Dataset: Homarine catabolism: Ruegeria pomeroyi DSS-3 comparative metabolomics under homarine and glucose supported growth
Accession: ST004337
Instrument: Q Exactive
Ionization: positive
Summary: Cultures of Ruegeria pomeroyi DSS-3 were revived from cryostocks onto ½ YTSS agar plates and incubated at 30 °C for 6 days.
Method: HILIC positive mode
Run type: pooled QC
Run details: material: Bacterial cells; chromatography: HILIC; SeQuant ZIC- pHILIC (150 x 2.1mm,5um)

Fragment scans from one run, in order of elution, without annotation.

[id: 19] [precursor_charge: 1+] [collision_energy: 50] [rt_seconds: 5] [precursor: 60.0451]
M/Z	Relative
60.0451	999
60.0815	10
//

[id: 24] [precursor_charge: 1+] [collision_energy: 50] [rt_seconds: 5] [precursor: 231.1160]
M/Z	Relative
50.9227	162
72.9094	200
72.9312	160
106.9745	167
167.7913	163
179.8539	163
218.9055	999
//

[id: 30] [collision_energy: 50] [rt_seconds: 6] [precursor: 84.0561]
M/Z	Relative
56.0503	25
67.0298	5
84.0562	999
//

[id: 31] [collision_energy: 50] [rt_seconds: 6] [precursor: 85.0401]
M/Z	Relative
67.0549	6
85.0402	999
//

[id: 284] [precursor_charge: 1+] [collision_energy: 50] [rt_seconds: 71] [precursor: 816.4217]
M/Z	Relative
99.0445	999
//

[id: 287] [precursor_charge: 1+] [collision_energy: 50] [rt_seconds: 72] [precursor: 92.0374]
M/Z	Relative
51.2807	190
52.0190	999
53.6858	213
61.9953	196
65.0267	235
67.2029	226
67.2220	200
//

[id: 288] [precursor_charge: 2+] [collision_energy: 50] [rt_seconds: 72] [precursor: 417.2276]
M/Z	Relative
99.0445	999
//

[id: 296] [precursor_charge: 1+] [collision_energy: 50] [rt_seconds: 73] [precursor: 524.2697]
M/Z	Relative
55.0186	135
99.0445	999
//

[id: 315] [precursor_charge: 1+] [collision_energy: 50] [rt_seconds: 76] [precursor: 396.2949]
M/Z	Relative
57.0342	64
59.0499	999
214.9149	171
//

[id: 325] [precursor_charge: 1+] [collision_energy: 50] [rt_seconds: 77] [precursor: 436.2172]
M/Z	Relative
55.0186	132
99.0445	999
//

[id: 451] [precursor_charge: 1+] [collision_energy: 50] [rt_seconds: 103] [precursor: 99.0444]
M/Z	Relative
55.0186	725
58.0659	438
99.0445	999
//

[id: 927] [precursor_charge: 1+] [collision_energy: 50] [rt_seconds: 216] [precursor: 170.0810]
M/Z	Relative
124.0759	50
134.0601	679
152.0706	999
170.0814	41
//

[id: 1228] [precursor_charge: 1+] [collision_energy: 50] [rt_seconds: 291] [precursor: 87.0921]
M/Z	Relative
63.9300	226
70.0658	378
85.0587	183
87.0921	999
//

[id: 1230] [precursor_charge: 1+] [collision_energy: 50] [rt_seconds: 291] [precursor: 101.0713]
M/Z	Relative
59.0611	999
66.9451	653
101.0718	526
//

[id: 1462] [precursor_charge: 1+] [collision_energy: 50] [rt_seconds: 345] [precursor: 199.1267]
M/Z	Relative
70.9200	65
74.0971	95
114.8501	67
123.8559	96
123.8759	82
133.0571	69
141.0737	999
150.8477	70
162.9842	76
//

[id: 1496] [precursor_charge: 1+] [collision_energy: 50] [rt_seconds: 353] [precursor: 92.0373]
M/Z	Relative
50.3726	220
52.0189	999
53.3361	216
53.3564	233
57.4799	218
59.8713	254
62.3084	220
68.3225	239
73.7559	246
87.4233	202
//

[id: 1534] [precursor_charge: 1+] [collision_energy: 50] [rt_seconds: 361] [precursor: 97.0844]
M/Z	Relative
68.0121	6
97.0844	999
//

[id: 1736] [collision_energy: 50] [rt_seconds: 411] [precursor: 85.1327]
M/Z	Relative
66.1160	469
68.1301	999
85.1327	663
//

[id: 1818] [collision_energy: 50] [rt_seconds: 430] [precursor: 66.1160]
M/Z	Relative
55.0665	3
62.0878	11
66.1161	999
//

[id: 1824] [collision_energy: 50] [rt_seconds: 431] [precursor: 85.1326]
M/Z	Relative
59.8976	661
62.0879	650
64.9014	629
67.9841	999
68.1001	692
//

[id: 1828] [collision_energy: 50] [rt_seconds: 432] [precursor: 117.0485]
M/Z	Relative
72.0429	42
99.0252	110
117.0486	999
//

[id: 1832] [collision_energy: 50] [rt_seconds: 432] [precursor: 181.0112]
M/Z	Relative
104.9684	83
119.9917	848
136.9942	115
163.0010	119
181.0114	999
//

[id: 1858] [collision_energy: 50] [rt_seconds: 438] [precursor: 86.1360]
M/Z	Relative
56.0503	260
57.0343	563
69.0706	999
69.9029	299
72.9752	239
72.9946	267
79.9593	259
//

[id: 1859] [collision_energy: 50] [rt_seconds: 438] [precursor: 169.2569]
M/Z	Relative
66.1161	41
68.1302	94
85.1328	999
//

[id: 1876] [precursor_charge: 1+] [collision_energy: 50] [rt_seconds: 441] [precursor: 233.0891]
M/Z	Relative
117.0485	999
123.8415	54
128.0795	40
210.8060	41
//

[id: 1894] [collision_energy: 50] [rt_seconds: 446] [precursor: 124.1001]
M/Z	Relative
62.0730	127
63.0808	190
124.1002	999
//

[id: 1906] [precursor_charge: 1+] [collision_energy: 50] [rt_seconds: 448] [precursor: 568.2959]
M/Z	Relative
55.0185	168
61.8894	141
79.9512	218
80.0466	159
80.9003	170
99.0445	999
136.0419	166
218.9118	654
242.0547	164
253.0530	166
293.8661	173
302.8846	183
561.4542	191
//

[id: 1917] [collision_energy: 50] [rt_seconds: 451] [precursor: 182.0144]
M/Z	Relative
104.9684	39
105.9717	47
119.9916	59
120.9949	807
137.9976	99
164.0042	119
182.0148	999
//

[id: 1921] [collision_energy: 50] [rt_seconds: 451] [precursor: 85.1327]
M/Z	Relative
50.0385	911
59.9901	962
65.0290	994
73.8871	999
80.9270	971
//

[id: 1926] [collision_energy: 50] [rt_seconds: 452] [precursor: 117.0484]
M/Z	Relative
72.0428	48
99.0252	127
117.0485	999
//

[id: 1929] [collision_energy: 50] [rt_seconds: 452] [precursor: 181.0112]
M/Z	Relative
104.9684	106
119.9916	959
136.9942	116
163.0009	144
181.0114	999
//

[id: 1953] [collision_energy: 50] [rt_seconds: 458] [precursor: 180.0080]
M/Z	Relative
104.9683	114
119.9917	919
136.9942	111
161.9976	138
180.0081	999
//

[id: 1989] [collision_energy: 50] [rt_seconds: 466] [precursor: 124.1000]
M/Z	Relative
62.0729	136
63.0808	215
124.1001	999
//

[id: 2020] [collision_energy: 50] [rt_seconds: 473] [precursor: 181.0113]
M/Z	Relative
104.9683	95
119.9916	929
136.9942	104
163.0009	135
181.0113	999
//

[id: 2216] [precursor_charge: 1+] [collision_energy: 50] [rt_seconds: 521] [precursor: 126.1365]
M/Z	Relative
50.9789	857
62.0809	814
80.0466	699
83.9003	783
109.8930	728
111.0975	682
123.8867	999
//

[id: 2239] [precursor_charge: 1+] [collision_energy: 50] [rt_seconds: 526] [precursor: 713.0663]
M/Z	Relative
51.9772	333
62.0936	412
88.0643	999
154.8110	387
177.0438	710
179.0407	844
181.0603	411
284.0318	403
399.0236	453
429.0496	356
542.0333	556
679.8851	419
//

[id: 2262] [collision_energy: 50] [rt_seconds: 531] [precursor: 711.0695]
M/Z	Relative
62.0533	164
62.0916	177
71.0377	363
80.0598	162
84.0601	144
88.0643	999
121.0259	183
134.0482	159
177.0437	607
179.0403	430
190.1929	151
225.1313	183
343.6520	190
575.1746	205
677.5868	180
//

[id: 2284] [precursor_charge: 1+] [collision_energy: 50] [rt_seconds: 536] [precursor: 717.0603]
M/Z	Relative
53.9169	382
71.0378	442
88.0641	656
90.0613	632
123.8926	377
177.0439	535
179.0407	999
181.0384	430
226.9947	482
261.9164	448
452.4402	432
//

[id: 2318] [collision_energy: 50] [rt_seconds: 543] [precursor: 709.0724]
M/Z	Relative
69.1027	187
71.0377	373
78.0827	191
88.0641	802
96.9898	194
110.8819	195
123.8488	167
133.9666	151
152.8159	167
158.1194	175
177.0430	999
179.0404	302
461.1979	184
669.4901	267
//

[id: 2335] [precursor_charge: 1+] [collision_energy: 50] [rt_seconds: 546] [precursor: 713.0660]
M/Z	Relative
62.0865	110
71.0377	355
88.0641	999
90.0612	339
105.0903	148
106.8986	114
107.0877	94
125.0506	119
140.9271	115
177.0435	830
179.0402	938
181.0378	301
191.2094	99
247.2980	119
331.3062	112
469.9158	136
479.2890	169
541.9719	114
//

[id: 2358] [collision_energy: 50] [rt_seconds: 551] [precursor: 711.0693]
M/Z	Relative
71.0377	322
88.0642	999
90.0612	162
123.8438	84
152.0806	74
177.0434	858
179.0405	558
181.0373	93
186.1901	65
199.1844	64
280.9185	76
442.1168	67
463.2520	64
542.0186	70
543.9932	70
670.1030	73
//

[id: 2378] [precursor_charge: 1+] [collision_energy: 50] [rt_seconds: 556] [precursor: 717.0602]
M/Z	Relative
73.0349	184
88.0642	999
90.0612	505
123.8480	154
168.8781	145
177.0435	400
179.0405	801
181.0373	530
298.8568	145
319.8313	146
338.9038	146
366.0597	162
367.2031	179
427.0000	157
457.5515	148
575.6188	163
646.6247	153
669.7487	189
//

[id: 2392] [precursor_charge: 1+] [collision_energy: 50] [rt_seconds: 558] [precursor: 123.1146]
M/Z	Relative
77.1097	999
123.1147	231
//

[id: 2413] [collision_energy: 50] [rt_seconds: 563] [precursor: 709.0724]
M/Z	Relative
71.0377	399
72.9581	100
76.9555	116
88.0641	999
177.0435	970
179.0403	272
295.3010	102
542.0401	135
//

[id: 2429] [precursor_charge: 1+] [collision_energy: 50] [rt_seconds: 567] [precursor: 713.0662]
M/Z	Relative
71.0377	357
73.0347	99
88.0641	999
90.0612	260
105.0903	56
109.9841	56
124.0404	82
177.0435	754
179.0405	750
181.0375	230
283.0505	67
285.0469	95
372.3304	55
388.3669	53
414.3346	56
542.0809	72
622.2571	57
669.4111	66
//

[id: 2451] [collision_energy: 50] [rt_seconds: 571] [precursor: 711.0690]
M/Z	Relative
71.0377	328
73.0348	79
73.0996	57
84.0072	53
88.0641	999
90.0612	161
90.9485	53
97.0159	57
105.0906	70
124.0401	67
177.0435	963
179.0405	570
251.8687	56
285.0471	117
390.0445	61
395.1181	57
542.0673	112
670.1595	81
//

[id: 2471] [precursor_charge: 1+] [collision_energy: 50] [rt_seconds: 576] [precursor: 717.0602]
M/Z	Relative
66.9065	121
71.0377	306
73.0348	293
85.0529	123
88.0642	684
90.0611	331
91.9670	124
100.1351	124
109.9165	117
177.0434	286
179.0404	999
181.0377	737
360.2819	132
406.1995	141
542.1264	173
669.9241	127
//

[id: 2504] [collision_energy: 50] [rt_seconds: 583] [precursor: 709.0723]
M/Z	Relative
61.9569	161
62.0059	154
71.0378	346
77.8706	149
83.0121	165
88.0642	808
177.0436	999
257.0084	186
273.1974	159
445.0670	166
482.2332	143
534.0137	154
//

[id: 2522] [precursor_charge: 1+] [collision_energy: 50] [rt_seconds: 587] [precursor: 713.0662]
M/Z	Relative
56.0757	111
61.9391	109
67.0755	109
70.0710	129
71.0378	523
88.0642	984
90.0611	362
105.0906	148
157.1325	120
177.0436	847
179.0405	999
181.0379	179
221.1372	132
475.3308	124
542.0506	141
//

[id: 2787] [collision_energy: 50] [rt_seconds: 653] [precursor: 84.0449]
M/Z	Relative
56.0503	265
84.0450	999
//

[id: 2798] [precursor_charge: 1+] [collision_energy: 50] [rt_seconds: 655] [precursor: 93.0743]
M/Z	Relative
54.9109	204
61.9400	193
71.0581	193
75.9955	999
93.0742	623
//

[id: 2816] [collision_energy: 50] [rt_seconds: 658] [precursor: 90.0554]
M/Z	Relative
50.0566	124
50.9584	122
55.0672	140
72.0815	999
90.0555	420
//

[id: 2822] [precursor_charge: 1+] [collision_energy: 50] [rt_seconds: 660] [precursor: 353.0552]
M/Z	Relative
97.0289	109
141.0469	999
//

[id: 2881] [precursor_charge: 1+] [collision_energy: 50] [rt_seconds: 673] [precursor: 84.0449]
M/Z	Relative
56.0503	290
84.0450	999
//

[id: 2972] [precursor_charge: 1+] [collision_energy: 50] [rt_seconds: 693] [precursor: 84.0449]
M/Z	Relative
56.0503	274
84.0449	999
//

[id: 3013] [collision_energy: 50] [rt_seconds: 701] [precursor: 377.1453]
M/Z	Relative
191.0618	195
209.0728	999
//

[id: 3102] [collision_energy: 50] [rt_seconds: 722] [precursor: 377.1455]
M/Z	Relative
72.9278	59
72.9948	48
85.1168	40
191.0624	128
209.0728	999
295.1136	47
//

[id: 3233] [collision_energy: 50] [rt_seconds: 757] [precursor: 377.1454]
M/Z	Relative
69.9931	147
73.0690	131
73.0849	160
73.1058	170
86.9872	125
118.8899	139
123.8473	145
123.8928	182
160.8844	155
162.1048	131
209.0729	999
369.3721	126
370.0592	189
377.1451	358
//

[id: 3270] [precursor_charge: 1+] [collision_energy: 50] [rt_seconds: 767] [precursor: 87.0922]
M/Z	Relative
59.0611	25
70.0658	340
87.0922	999
//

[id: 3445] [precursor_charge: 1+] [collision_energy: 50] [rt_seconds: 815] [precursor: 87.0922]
M/Z	Relative
54.9255	434
70.0658	545
87.0923	999
//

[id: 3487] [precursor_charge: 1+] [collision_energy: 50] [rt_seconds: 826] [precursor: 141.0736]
M/Z	Relative
85.0765	304
92.9309	311
112.0873	999
137.0451	259
141.0736	321
//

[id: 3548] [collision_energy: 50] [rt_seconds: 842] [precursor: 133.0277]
M/Z	Relative
62.0210	999
66.0903	898
67.0156	912
//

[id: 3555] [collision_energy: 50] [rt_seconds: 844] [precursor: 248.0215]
M/Z	Relative
51.7033	125
57.3954	126
59.6717	140
64.6391	126
64.6962	183
67.3430	140
67.3899	140
73.3333	125
73.3360	133
78.5630	135
93.0188	137
106.2985	122
119.2152	122
123.8467	129
132.1276	129
217.5587	153
217.5703	999
217.5829	246
//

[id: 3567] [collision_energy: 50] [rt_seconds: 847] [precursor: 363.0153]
M/Z	Relative
79.8933	51
88.0146	45
102.8646	46
108.0117	47
214.1311	999
237.8739	56
355.2570	49
//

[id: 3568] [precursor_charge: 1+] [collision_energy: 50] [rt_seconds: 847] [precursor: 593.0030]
M/Z	Relative
133.0280	999
155.8010	411
189.8681	385
225.1369	402
227.0329	446
249.2162	375
289.2579	394
372.7067	430
378.3074	485
393.9145	432
415.2764	405
425.8242	406
//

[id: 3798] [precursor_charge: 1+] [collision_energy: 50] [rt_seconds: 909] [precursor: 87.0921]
M/Z	Relative
61.9414	300
62.9836	300
66.0523	303
70.0659	398
87.0922	999
//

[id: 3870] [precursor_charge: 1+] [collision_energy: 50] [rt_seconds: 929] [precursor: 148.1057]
M/Z	Relative
118.0734	8
120.0889	40
121.0952	66
146.0919	18
148.1059	999
//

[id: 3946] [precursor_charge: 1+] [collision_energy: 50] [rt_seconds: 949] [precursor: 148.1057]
M/Z	Relative
117.0671	5
118.0732	8
120.0889	43
121.0951	69
146.0916	17
148.1058	999
//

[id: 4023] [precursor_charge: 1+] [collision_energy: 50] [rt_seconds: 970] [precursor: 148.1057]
M/Z	Relative
118.0732	8
120.0890	44
121.0952	69
146.0918	20
148.1059	999
//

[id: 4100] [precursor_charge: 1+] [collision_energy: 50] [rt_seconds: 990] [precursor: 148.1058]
M/Z	Relative
106.0733	5
118.0733	9
120.0889	43
121.0952	65
146.0917	22
148.1059	999
//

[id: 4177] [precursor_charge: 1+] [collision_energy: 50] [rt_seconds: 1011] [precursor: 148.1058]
M/Z	Relative
118.0732	10
120.0890	47
121.0953	62
146.0918	18
148.1059	999
//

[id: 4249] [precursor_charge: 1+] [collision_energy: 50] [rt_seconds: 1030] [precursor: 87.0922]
M/Z	Relative
56.4469	175
64.7224	184
64.7700	181
64.8206	175
67.1770	149
68.3576	185
70.0658	338
73.2935	193
87.0922	999
//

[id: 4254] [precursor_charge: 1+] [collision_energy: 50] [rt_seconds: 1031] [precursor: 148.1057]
M/Z	Relative
118.0733	10
120.0890	46
121.0953	66
146.0917	19
148.1059	999
//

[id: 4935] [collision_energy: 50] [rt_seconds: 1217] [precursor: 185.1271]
M/Z	Relative
64.0509	320
75.0763	999
122.0847	207
138.1054	124
185.1274	58
//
